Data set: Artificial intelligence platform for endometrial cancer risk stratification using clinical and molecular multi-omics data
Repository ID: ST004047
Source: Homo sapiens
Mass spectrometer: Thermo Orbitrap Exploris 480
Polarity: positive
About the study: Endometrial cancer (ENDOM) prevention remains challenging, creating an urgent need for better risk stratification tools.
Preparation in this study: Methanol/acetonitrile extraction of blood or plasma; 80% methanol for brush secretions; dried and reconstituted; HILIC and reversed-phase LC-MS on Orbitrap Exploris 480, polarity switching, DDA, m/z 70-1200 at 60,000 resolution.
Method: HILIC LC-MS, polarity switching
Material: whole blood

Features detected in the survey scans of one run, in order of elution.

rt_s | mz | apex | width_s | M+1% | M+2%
17 | 99.055 | 6.6e5 | 8 | - | -
22 | 429.373 | 2.7e6 | 3 | - | -
22 | 430.379 | 1.8e6 | 3 | 30 | -
22 | 468.096 | 6.8e5 | 2 | - | -
22 | 161.060 | 6.1e5 | 3 | - | -
23 | 203.001 | 4.7e6 | 3 | 7 | 4
23 | 123.044 | 2.5e6 | 3 | 7 | -
23 | 203.070 | 1.8e6 | 3 | 14 | -
23 | 271.060 | 1.8e6 | 4 | 13 | -
23 | 351.053 | 9.5e5 | 3 | - | -
23 | 173.060 | 6.6e5 | 5 | - | -
23 | 301.038 | 6.6e5 | 3 | - | -
23 | 271.028 | 5.8e5 | 3 | - | -
23 | 354.100 | 2.6e6 | 3 | 20 | -
23 | 520.433 | 2.1e6 | 3 | 35 | -
23 | 548.428 | 1.6e6 | 3 | 36 | -
23 | 152.071 | 1.1e6 | 3 | - | -
23 | 380.116 | 9.8e5 | 3 | - | -
23 | 232.028 | 9.3e5 | 3 | - | -
23 | 646.395 | 8.2e5 | 3 | 30 | -
23 | 264.934 | 6.7e5 | 4 | - | -
23 | 274.144 | 6.3e5 | 5 | 19 | -
23 | 232.986 | 6.3e5 | 3 | - | -
23 | 248.960 | 5.5e5 | 3 | - | -
24 | 355.048 | 6.0e6 | 3 | 17 | 4
24 | 217.086 | 3.9e6 | 3 | 14 | -
24 | 255.065 | 3.1e6 | 4 | 17 | -
24 | 275.092 | 1.4e6 | 3 | 15 | -
24 | 587.207 | 1.1e6 | 3 | 45 | -
24 | 285.043 | 9.5e5 | 3 | - | -
24 | 397.126 | 7.4e5 | 2 | - | -
24 | 339.053 | 7.4e5 | 4 | - | -
24 | 185.060 | 6.8e5 | 4 | - | -
24 | 257.081 | 6.0e5 | 3 | - | -
24 | 406.233 | 5.8e5 | 3 | - | -
24 | 394.132 | 5.6e5 | 3 | - | -
25 | 419.234 | 4.5e6 | 3 | 26 | -
25 | 363.172 | 4.3e6 | 3 | 22 | -
25 | 520.355 | 4.0e6 | 3 | 33 | -
25 | 251.047 | 2.0e6 | 3 | 13 | -
25 | 175.075 | 1.8e6 | 3 | 11 | -
25 | 319.284 | 1.3e6 | 3 | 22 | -
25 | 307.109 | 1.3e6 | 3 | 19 | -
25 | 315.053 | 1.2e6 | 3 | - | -
25 | 205.086 | 1.1e6 | 3 | 14 | -
25 | 492.324 | 1.1e6 | 3 | 34 | -
25 | 187.075 | 1.1e6 | 3 | - | -
25 | 189.091 | 9.3e5 | 3 | - | -
25 | 548.387 | 9.0e5 | 3 | 36 | -
25 | 347.315 | 6.9e5 | 3 | - | -
25 | 364.342 | 6.5e5 | 5 | - | -
25 | 365.320 | 6.4e5 | 3 | 33 | -
25 | 463.287 | 5.7e5 | 4 | 27 | -
25 | 157.065 | 5.2e5 | 4 | - | -
25 | 368.149 | 6.0e6 | 3 | 23 | -
25 | 188.071 | 5.0e6 | 3 | 12 | -
25 | 235.097 | 2.8e6 | 3 | 12 | -
25 | 434.090 | 2.0e6 | 5 | 23 | -
25 | 350.139 | 1.9e6 | 3 | 23 | -
25 | 133.052 | 1.2e6 | 4 | - | -
25 | 430.095 | 9.9e5 | 5 | - | -
25 | 132.044 | 9.4e5 | 3 | - | -
25 | 335.200 | 8.9e5 | 6 | 24 | -
25 | 354.133 | 8.5e5 | 3 | - | -
25 | 160.076 | 8.2e5 | 3 | - | -
25 | 96.044 | 8.1e5 | 2 | - | -
25 | 215.978 | 6.8e5 | 3 | - | -
25 | 332.128 | 6.5e5 | 3 | 24 | -
25 | 320.128 | 5.8e5 | 3 | - | -
26 | 331.263 | 3.2e6 | 3 | 29 | -
26 | 353.178 | 1.9e6 | 3 | - | -
26 | 464.371 | 1.7e6 | 3 | 27 | -
26 | 213.164 | 1.7e6 | 3 | - | -
26 | 363.311 | 1.5e6 | 3 | - | -
26 | 288.232 | 1.1e6 | 3 | - | -
26 | 197.133 | 9.6e5 | 3 | - | -
26 | 408.368 | 9.6e5 | 4 | 24 | -
26 | 171.117 | 8.1e5 | 3 | - | -
26 | 658.413 | 7.9e5 | 3 | - | -
26 | 110.060 | 7.6e5 | 4 | - | -
26 | 391.342 | 7.1e5 | 3 | - | -
26 | 380.337 | 7.0e5 | 3 | - | -
26 | 247.087 | 5.1e5 | 3 | - | -
27 | 273.222 | 3.2e6 | 3 | - | -
27 | 424.363 | 1.1e6 | 3 | - | -
27 | 407.337 | 8.2e5 | 3 | - | -
27 | 367.157 | 8.1e5 | 3 | - | -
27 | 480.426 | 5.8e5 | 3 | - | -
27 | 381.315 | 5.7e5 | 4 | - | -
27 | 215.180 | 5.2e5 | 3 | - | -
27 | 452.394 | 1.4e6 | 3 | - | -
27 | 431.126 | 6.2e5 | 3 | - | -
28 | 496.420 | 1.9e6 | 3 | - | -
28 | 468.389 | 1.3e6 | 3 | - | -
28 | 471.894 | 9.2e5 | 3 | - | -
28 | 273.955 | 8.2e5 | 5 | - | -
28 | 257.981 | 7.6e5 | 5 | - | -
29 | 335.022 | 1.9e6 | 3 | - | -
29 | 355.070 | 5.8e6 | 3 | 29 | 20
29 | 604.496 | 4.8e6 | 5 | - | -
29 | 564.395 | 4.5e6 | 3 | - | -
29 | 551.328 | 4.3e6 | 3 | 37 | 8
29 | 495.265 | 3.0e6 | 3 | - | -
29 | 299.062 | 3.0e6 | 3 | - | -
29 | 73.718 | 2.9e6 | 3 | - | -
29 | 337.273 | 2.3e6 | 3 | 26 | -
29 | 776.231 | 2.2e6 | 3 | 34 | 33
29 | 429.088 | 2.1e6 | 3 | - | -
29 | 615.498 | 2.0e6 | 4 | 32 | -
29 | 248.059 | 1.7e6 | 3 | - | -
29 | 702.213 | 1.6e6 | 3 | - | -
29 | 536.165 | 1.6e6 | 3 | 53 | 33
29 | 703.214 | 1.6e6 | 2 | - | -
29 | 617.514 | 1.6e6 | 5 | - | -
29 | 599.502 | 1.6e6 | 3 | - | -
29 | 603.429 | 1.5e6 | 3 | - | -
29 | 460.333 | 1.4e6 | 3 | - | -
29 | 73.829 | 1.4e6 | 3 | - | -
29 | 391.284 | 1.4e6 | 3 | - | -
29 | 601.517 | 1.4e6 | 3 | - | -
29 | 639.496 | 1.3e6 | 3 | - | -
29 | 339.289 | 1.3e6 | 3 | - | -
29 | 628.194 | 1.3e6 | 3 | - | -
29 | 445.120 | 1.2e6 | 3 | 45 | 35
29 | 503.107 | 1.1e6 | 3 | - | -
29 | 641.512 | 1.1e6 | 3 | - | -
29 | 439.203 | 1.1e6 | 3 | - | -
29 | 308.025 | 9.8e5 | 3 | - | -
29 | 680.479 | 9.5e5 | 3 | - | -
29 | 613.482 | 8.6e5 | 3 | - | -
29 | 851.251 | 7.6e5 | 3 | - | -
29 | 634.539 | 7.4e5 | 3 | - | -
29 | 359.028 | 7.4e5 | 3 | - | -
29 | 512.416 | 7.2e5 | 2 | - | -
29 | 225.043 | 7.1e5 | 3 | - | -
29 | 665.512 | 6.2e5 | 3 | - | -
29 | 300.061 | 6.2e5 | 3 | - | -
29 | 313.273 | 5.5e5 | 3 | - | -
29 | 297.221 | 5.3e5 | 3 | - | -
29 | 431.086 | 5.2e5 | 3 | - | -
30 | 345.209 | 6.2e6 | 3 | 22 | -
30 | 473.318 | 5.7e6 | 3 | 33 | 12
30 | 445.367 | 5.6e6 | 4 | 27 | -
30 | 534.408 | 4.3e6 | 3 | - | -
30 | 371.101 | 4.1e6 | 3 | 24 | 18
30 | 569.364 | 3.0e6 | 3 | 33 | -
30 | 566.438 | 2.2e6 | 3 | - | -
30 | 447.382 | 2.2e6 | 3 | - | -
30 | 223.064 | 2.0e6 | 4 | - | -
30 | 586.437 | 1.9e6 | 5 | - | -
30 | 283.242 | 1.4e6 | 5 | - | -
30 | 363.268 | 1.3e6 | 4 | - | -
30 | 417.255 | 1.1e6 | 3 | - | -
30 | 416.365 | 1.1e6 | 3 | - | -
30 | 273.188 | 1.0e6 | 3 | - | -
30 | 417.370 | 8.2e5 | 2 | - | -
30 | 407.385 | 8.0e5 | 5 | - | -
30 | 463.377 | 5.2e5 | 3 | - | -
31 | 550.414 | 6.0e6 | 4 | - | -
31 | 450.300 | 5.2e6 | 3 | - | -
31 | 303.218 | 4.8e6 | 3 | - | -
31 | 149.023 | 4.2e6 | 3 | - | -
31 | 433.177 | 3.8e6 | 3 | - | -
31 | 427.357 | 3.7e6 | 3 | - | -
31 | 428.363 | 2.5e6 | 3 | - | -
31 | 165.091 | 2.4e6 | 4 | - | -
31 | 581.398 | 2.3e6 | 3 | 55 | -
31 | 81.070 | 2.0e6 | 5 | - | -
31 | 351.323 | 2.0e6 | 4 | - | -
31 | 548.401 | 1.9e6 | 4 | - | -
31 | 547.400 | 1.8e6 | 3 | - | -
31 | 431.353 | 1.4e6 | 4 | - | -
31 | 443.352 | 1.2e6 | 3 | - | -
31 | 298.310 | 1.2e6 | 4 | - | -
31 | 269.227 | 1.2e6 | 5 | - | -
31 | 545.386 | 1.2e6 | 3 | - | -
31 | 529.392 | 1.1e6 | 3 | - | -
31 | 563.388 | 9.2e5 | 3 | - | -
31 | 599.408 | 8.1e5 | 5 | - | -
31 | 361.252 | 6.7e5 | 3 | - | -
31 | 183.117 | 6.2e5 | 5 | - | -
31 | 325.285 | 5.8e6 | 3 | - | -
31 | 392.254 | 4.4e6 | 3 | - | -
31 | 444.383 | 3.8e6 | 3 | 23 | -
31 | 584.420 | 3.7e6 | 4 | 59 | -
31 | 583.414 | 3.7e6 | 3 | - | -
31 | 358.331 | 3.2e6 | 3 | - | -
31 | 269.259 | 2.6e6 | 3 | - | -
31 | 510.376 | 1.7e6 | 3 | - | -
31 | 476.365 | 1.7e6 | 3 | - | -
31 | 285.221 | 1.5e6 | 3 | - | -
31 | 98.984 | 1.4e6 | 4 | - | -
31 | 312.326 | 1.4e6 | 3 | - | -
31 | 408.309 | 1.2e6 | 6 | - | -
31 | 169.170 | 1.1e6 | 3 | - | -
31 | 165.070 | 8.3e5 | 5 | - | -
31 | 236.201 | 8.0e5 | 7 | - | -
31 | 291.194 | 8.0e5 | 3 | - | -
31 | 283.206 | 7.8e5 | 4 | - | -
31 | 201.164 | 6.2e5 | 5 | - | -
